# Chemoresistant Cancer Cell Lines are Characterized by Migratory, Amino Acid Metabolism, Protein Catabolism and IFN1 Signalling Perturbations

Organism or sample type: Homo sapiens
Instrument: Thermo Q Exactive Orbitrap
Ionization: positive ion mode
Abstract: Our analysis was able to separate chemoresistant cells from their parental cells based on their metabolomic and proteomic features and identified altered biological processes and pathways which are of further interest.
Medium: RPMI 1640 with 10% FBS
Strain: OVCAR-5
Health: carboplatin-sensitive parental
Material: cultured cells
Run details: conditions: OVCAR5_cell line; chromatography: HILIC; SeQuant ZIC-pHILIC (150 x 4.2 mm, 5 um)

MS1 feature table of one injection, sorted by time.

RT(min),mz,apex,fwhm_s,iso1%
20.40,621.0681,5.6e5,23,-
20.41,766.7754,6.3e5,11,-
20.44,146.9851,1.3e6,7,-
20.46,709.9345,2.7e6,10,-
20.46,828.0887,1.1e6,13,-
20.46,112.0870,1.1e6,59,-
20.46,827.9200,6.3e5,8,102
20.46,621.8190,6.2e5,13,-
20.46,145.0296,6.0e5,25,-
20.48,712.0072,8.5e5,12,-
20.48,147.0028,5.7e5,9,-
20.49,145.0027,1.4e6,7,-
20.51,144.9589,1.2e6,9,-
20.51,147.0000,6.6e5,6,-
20.58,146.9851,1.5e6,5,-
20.60,621.4438,1.6e6,15,-
20.61,709.6481,1.2e6,4,44
20.61,710.5060,7.7e5,9,-
20.61,706.2257,7.3e5,8,-
20.65,128.9535,8.8e5,48,-
20.68,617.8222,8.0e5,13,-
20.69,244.8784,6.6e5,55,-
20.69,711.9354,5.8e5,14,-
20.71,162.9846,2.3e6,195,-
20.71,141.1136,2.0e6,97,-
20.71,285.2411,1.5e6,84,33
20.71,164.9816,1.3e6,186,-
20.71,227.6772,1.2e6,4,-
20.71,351.7516,8.3e5,32,-
20.71,277.2295,8.2e5,13,-
20.71,146.9962,6.9e5,6,-
20.71,300.2036,6.4e5,10,-
20.74,710.3643,1.1e6,5,-
20.74,144.9587,1.0e6,7,-
20.75,145.0027,1.5e6,4,-
20.75,144.9635,1.3e6,9,-
20.75,147.0008,6.6e5,6,-
20.85,139.0181,9.1e5,289,-
20.86,190.1634,2.1e6,15,-
20.88,257.1521,6.4e5,39,-
